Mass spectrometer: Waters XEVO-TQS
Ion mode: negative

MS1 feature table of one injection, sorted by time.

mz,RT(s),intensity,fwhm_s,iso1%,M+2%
253.454,396,8.0e6,18,-,-
325.409,396,7.8e6,29,-,-
324.641,396,7.2e6,29,-,-
339.045,396,6.8e6,26,-,-
311.390,396,6.6e6,26,-,-
268.754,396,6.6e6,18,-,-
253.774,396,6.6e6,18,-,-
221.828,396,6.5e6,24,-,-
253.518,396,6.5e6,18,-,-
268.690,396,6.3e6,18,-,-
253.646,396,6.2e6,18,-,-
268.562,396,6.2e6,16,-,-
338.853,396,6.0e6,26,-,-
253.582,396,6.0e6,16,-,-
253.966,396,6.0e6,18,-,-
339.365,396,5.9e6,24,-,-
253.710,396,5.9e6,16,-,-
254.094,396,5.6e6,18,-,-
231.111,396,5.6e6,18,-,-
339.301,396,5.4e6,24,-,-
268.818,396,5.2e6,18,-,-
268.626,396,5.2e6,18,-,-
231.239,396,5.0e6,16,-,-
338.725,396,5.0e6,24,-,-
221.764,396,5.0e6,26,-,-
303.451,396,4.9e6,53,-,-
126.180,396,4.8e6,34,-,-
221.572,396,4.8e6,32,-,-
225.861,396,4.5e6,29,-,-
338.789,396,4.5e6,37,-,-
268.434,396,4.2e6,18,-,-
132.710,396,4.0e6,21,-,-
339.429,396,4.0e6,29,-,-
132.646,396,3.9e6,16,-,-
296.986,396,3.9e6,29,-,-
303.964,396,3.8e6,66,-,-
134.887,396,3.7e6,11,-,-
132.966,396,3.7e6,24,-,-
296.922,396,3.7e6,66,-,-
132.774,396,3.4e6,24,-,-
339.557,396,3.3e6,21,-,-
132.838,396,3.3e6,21,-,-
95.064,396,3.1e6,29,-,-
297.370,396,3.1e6,21,-,-
297.050,396,3.1e6,84,-,-
134.951,396,3.0e6,24,-,-
392.561,396,2.8e6,24,-,-
126.244,396,2.7e6,84,-,-
137.000,396,2.7e6,21,-,-
214.914,399,1.2e7,71,-,-
212.673,399,1.2e7,63,-,-
325.089,399,1.0e7,26,-,-
212.737,399,9.1e6,142,-,-
212.929,399,9.1e6,45,-,-
325.281,399,8.6e6,29,-,-
212.801,399,8.4e6,105,-,-
212.993,399,8.3e6,92,-,-
212.609,399,8.1e6,95,-,-
125.860,399,8.0e6,18,-,-
213.057,399,8.0e6,84,-,-
212.865,399,8.0e6,40,-,-
212.545,399,7.5e6,134,-,-
126.052,399,6.9e6,29,-,-
213.121,399,6.6e6,90,-,-
338.917,399,6.4e6,24,-,-
339.237,399,6.3e6,24,-,-
225.669,399,5.0e6,40,-,-
312.158,399,4.6e6,45,-,-
312.990,399,4.3e6,66,-,-
252.301,399,4.2e6,16,-,-
134.759,399,4.1e6,18,-,-
297.178,399,3.8e6,26,-,-
133.094,399,3.6e6,16,-,-
221.316,399,3.4e6,42,-,-
135.079,399,3.2e6,32,-,-
301.339,399,3.2e6,82,-,-
368.684,399,3.2e6,13,-,-
196.860,399,3.0e6,18,-,-
136.872,399,3.0e6,18,-,-
302.043,399,2.7e6,53,-,-
311.710,399,2.4e6,24,-,-
269.266,399,2.3e6,13,-,-
214.978,402,1.2e7,74,-,-
214.594,402,1.1e7,113,-,-
125.796,402,9.1e6,40,-,-
215.170,402,6.9e6,50,-,-
221.892,402,6.5e6,40,-,-
125.668,402,6.4e6,129,-,-
339.109,402,6.0e6,24,-,-
221.700,402,5.5e6,66,-,-
312.798,402,5.0e6,53,-,-
136.744,402,4.8e6,11,-,-
221.444,402,4.8e6,18,-,-
137.128,402,4.3e6,18,-,-
314.847,402,4.0e6,63,-,-
324.513,402,3.4e6,29,-,-
196.924,402,3.3e6,18,-,-
136.680,402,3.2e6,16,-,-
305.948,402,3.2e6,34,-,-
197.180,402,3.2e6,29,-,-
197.116,402,2.7e6,18,-,-
312.030,402,2.6e6,47,-,-
338.533,402,2.4e6,24,-,-
325.793,402,2.2e6,26,-,-
174.645,404,1.3e7,18,-,-
175.157,404,1.2e7,21,-,-
174.581,404,1.2e7,18,-,-
384.816,404,1.1e7,11,-,-
174.453,404,1.1e7,21,-,-
311.198,404,1.1e7,24,-,-
175.221,404,1.0e7,21,-,-
325.153,404,1.0e7,26,-,-
70.479,404,9.4e6,18,-,-
174.517,404,9.1e6,18,-,-
385.136,404,8.9e6,16,-,-
385.008,404,8.8e6,8,-,-
324.833,404,8.2e6,32,-,-
324.769,404,8.1e6,24,-,-
384.880,404,8.0e6,18,-,-
230.919,404,7.9e6,18,-,-
384.688,404,7.8e6,16,-,-
230.855,404,7.5e6,18,-,-
310.813,404,7.5e6,29,-,-
116.192,404,7.4e6,18,-,-
384.367,404,7.2e6,8,-,-
230.983,404,7.1e6,18,-,-
385.072,404,7.0e6,13,-,-
115.872,404,7.0e6,18,-,-
131.110,404,6.9e6,13,-,-
230.727,404,6.8e6,16,-,-
384.431,404,6.8e6,16,-,-
193.019,404,6.8e6,16,-,-
192.955,404,6.8e6,13,-,-
384.495,404,6.5e6,16,-,-
385.200,404,6.3e6,18,-,-
384.559,404,6.3e6,16,-,-
230.791,404,6.2e6,18,-,-
130.918,404,6.1e6,13,-,-
116.000,404,6.0e6,18,-,-
130.790,404,6.0e6,13,-,-
115.744,404,5.9e6,18,-,-
192.635,404,5.9e6,13,-,-
192.763,404,5.7e6,13,-,-
390.641,404,5.6e6,24,-,-
115.808,404,5.5e6,24,-,-
192.571,404,5.5e6,13,-,-
456.767,404,5.4e6,16,-,-
325.473,404,5.3e6,24,-,-
175.349,404,5.2e6,16,-,-
324.577,404,5.2e6,24,-,-
390.705,404,5.2e6,37,-,-
338.981,404,5.1e6,29,-,-
192.827,404,5.0e6,13,-,-
116.128,404,5.0e6,24,-,-
174.389,404,4.9e6,18,-,-
115.936,404,4.7e6,24,-,-
325.537,404,4.7e6,18,-,-
390.449,404,4.3e6,29,-,-
391.089,404,4.3e6,32,-,-
369.068,404,4.2e6,13,-,-
95.000,404,4.1e6,32,-,-
115.552,404,4.1e6,18,-,-
94.872,404,4.0e6,24,-,-
115.680,404,3.9e6,21,-,-
230.471,404,3.8e6,16,-,-
269.138,404,3.8e6,18,-,-
385.264,404,3.6e6,18,-,-
296.666,404,3.5e6,63,-,-
296.730,404,3.4e6,32,-,-
94.680,404,3.4e6,32,-,-
192.507,404,3.3e6,13,-,-
71.375,404,3.3e6,16,-,-
325.665,404,3.3e6,32,-,-
230.535,404,3.3e6,18,-,-
391.217,404,3.3e6,34,-,-
224.133,404,2.9e6,55,-,-
390.321,404,2.8e6,32,-,-
94.488,404,2.1e6,32,-,-
325.025,407,1.1e7,26,-,-
311.070,407,1.0e7,29,-,-
311.133,407,9.9e6,24,-,-
310.941,407,9.4e6,29,-,-
324.705,407,8.1e6,29,-,-
311.326,407,7.8e6,29,-,-
268.946,407,7.3e6,18,-,-
253.838,407,6.8e6,18,-,-
230.663,407,6.7e6,18,-,-
231.047,407,6.6e6,18,-,-
311.454,407,6.0e6,21,-,-
390.577,407,5.8e6,42,-,-
254.158,407,5.3e6,18,-,-
215.234,407,5.2e6,24,-,-
391.025,407,4.7e6,34,-,-
301.595,407,4.3e6,29,-,-
297.306,407,4.3e6,32,-,-
390.833,407,4.2e6,34,-,-
225.541,407,4.2e6,32,-,-
390.769,407,4.1e6,34,-,-
301.659,407,4.1e6,69,-,-
390.897,407,4.1e6,34,-,-
